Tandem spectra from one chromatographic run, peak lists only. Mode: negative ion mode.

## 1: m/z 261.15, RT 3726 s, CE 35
244.13 100
246.17 2

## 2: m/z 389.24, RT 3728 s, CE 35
371.34 100
353.25 31
345.17 27
292.99 23
289.23 20
343.11 15
275.14 13
372.39 12
352.26 11
299.24 11
261.51 10
313.92 8
162.87 7
329.36 7

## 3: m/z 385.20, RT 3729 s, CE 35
367.31 100
350.18 37
349.25 15
325.42 8
299.28 8
353.56 7
327.37 7
317.21 6
323.50 6
338.75 6
355.87 6
288.99 5
271.22 5
296.95 4

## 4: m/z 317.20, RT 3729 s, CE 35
299.29 100
281.33 6
272.96 5
271.08 4
283.21 2
301.38 1
255.21 1
187.13 1
300.19 1
192.72 1
241.04 1

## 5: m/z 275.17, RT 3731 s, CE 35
257.18 100
230.95 1
259.17 1

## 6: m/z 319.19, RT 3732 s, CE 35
301.28 100
241.27 13
283.37 10
257.20 8
303.20 7
207.16 3
259.11 3
179.15 2
272.75 2
258.04 2
189.26 2
199.20 2
243.05 2
156.29 1

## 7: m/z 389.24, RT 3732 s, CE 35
371.40 100
353.27 49
345.27 33
352.23 33
370.77 24
343.11 16
293.10 13
289.17 12
372.34 9
354.17 9
294.94 9
187.33 7
359.99 4
261.39 4

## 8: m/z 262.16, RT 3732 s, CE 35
244.12 100
246.13 1
245.09 1

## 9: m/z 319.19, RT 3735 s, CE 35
301.32 100
283.40 10
257.20 9
241.19 8
317.33 3
285.18 2
245.01 2
275.41 2
243.30 2
207.35 2
274.80 2
272.93 1
150.89 1
222.94 1

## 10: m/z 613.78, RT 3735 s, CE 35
463.19 100
595.18 88
596.20 57
325.21 48
471.38 37
568.08 35
529.39 35
295.54 34
511.50 34
270.18 31
553.28 28
439.24 26
346.18 24
538.41 23

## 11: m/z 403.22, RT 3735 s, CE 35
357.15 100
385.09 89
339.44 34
358.96 21
310.96 21
211.11 20
343.10 18
306.59 17
317.42 16
315.19 15
314.57 14
367.31 14
402.99 14
289.32 12

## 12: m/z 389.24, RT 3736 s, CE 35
371.27 100
343.12 44
353.23 38
292.94 23
261.11 14
325.34 12
315.19 12
347.08 10
345.26 9
351.22 9
213.20 8
285.49 8
289.85 7
333.27 7

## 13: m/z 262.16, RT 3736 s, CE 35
244.12 100
243.41 4
246.20 3
218.00 2
244.89 1

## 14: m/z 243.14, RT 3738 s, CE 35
225.13 100
199.14 91
227.14 73
183.17 38
74.83 13
197.15 11
92.90 8
215.21 8
127.09 7
207.20 5
225.99 3
155.11 3
209.11 3
147.53 2

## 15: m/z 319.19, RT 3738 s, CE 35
301.18 100
283.34 13
257.28 10
275.15 8
241.33 5
285.25 4
304.22 2
271.31 2
291.12 1
273.00 1
291.78 1

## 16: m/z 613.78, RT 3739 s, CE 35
568.14 100
545.98 65
595.26 65
577.36 58
587.67 55
596.13 50
591.90 43
613.79 33
565.74 29
541.23 26
556.15 25
410.15 24
516.49 23
456.25 22

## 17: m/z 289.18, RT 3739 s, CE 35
271.20 100
245.25 3
273.13 3
197.34 2
209.31 2
252.88 2
255.18 1
226.25 1
241.26 1
243.59 1

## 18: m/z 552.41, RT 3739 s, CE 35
533.99 100
507.71 94
221.87 78
514.48 78
498.60 74
505.76 74
520.15 67
515.41 48
543.41 48
448.16 45
508.66 43
437.61 39
525.93 35
457.53 33

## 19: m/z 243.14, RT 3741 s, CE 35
227.21 100
225.11 94
199.14 89
183.21 29
225.94 22
74.74 15
207.15 14
92.94 11
197.31 8
149.26 5
171.19 5
175.16 4
127.06 4
155.04 4

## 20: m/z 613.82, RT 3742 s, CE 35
567.09 100
591.51 60
595.38 44
491.61 27
315.28 22
346.33 18
596.99 17
514.03 15
558.26 15
508.33 15
517.00 14
538.24 12
347.10 11
555.40 11

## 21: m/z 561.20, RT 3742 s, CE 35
515.17 100
542.93 66
431.22 48
503.65 45
543.67 36
414.50 36
415.26 34
376.25 32
461.49 31
507.30 30
552.28 28
468.75 24
541.42 20
477.19 16

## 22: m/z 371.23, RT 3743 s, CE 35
353.32 100
325.20 12
335.26 7
327.20 6
309.31 5
355.39 3
283.55 3
286.91 2
197.28 2
341.26 2
354.69 2
343.62 2
281.15 1
269.34 1

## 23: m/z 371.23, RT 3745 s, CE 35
353.30 100
327.30 9
325.11 5
335.35 4
355.54 4
298.94 3
354.22 3
285.26 3
343.17 3
256.88 3
328.22 2
361.54 2
237.17 2
188.18 2

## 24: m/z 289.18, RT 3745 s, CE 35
271.20 100
273.25 3
242.93 2
205.02 2
271.85 2
172.70 1
245.10 1

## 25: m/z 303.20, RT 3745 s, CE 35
285.29 100
259.07 7
257.05 3
267.25 2
243.07 2
169.24 1
231.51 1
241.22 1

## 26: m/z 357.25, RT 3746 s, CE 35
339.26 100
341.38 16
310.96 15
312.65 11
313.43 10
295.15 9
297.22 7
256.99 5
299.32 4
323.31 3
285.18 3
340.62 3
229.11 2
253.14 2

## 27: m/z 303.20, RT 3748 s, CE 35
285.21 100
287.37 3
258.98 3
245.53 2
257.10 2
181.27 2
267.14 1
286.09 1
205.16 1
241.20 1

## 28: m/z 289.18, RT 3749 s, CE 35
271.26 100
245.04 3
248.25 3
246.01 2
272.11 2
253.23 1

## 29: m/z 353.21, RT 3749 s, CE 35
335.30 100
337.15 13
309.10 12
306.92 6
317.30 5
257.24 4
131.11 4
221.30 4
183.16 3
267.34 3
255.37 2
111.00 2
318.10 2
307.86 2

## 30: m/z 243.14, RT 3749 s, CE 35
225.13 100
226.06 99
227.05 57
199.15 55
181.19 41
182.21 39
183.20 28
197.31 14
127.04 8
93.02 8
201.08 5
74.86 4
214.93 3
185.11 3

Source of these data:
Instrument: LTQ-FT (Thermo Fisher Scientific)
Run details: blank or medium control
Data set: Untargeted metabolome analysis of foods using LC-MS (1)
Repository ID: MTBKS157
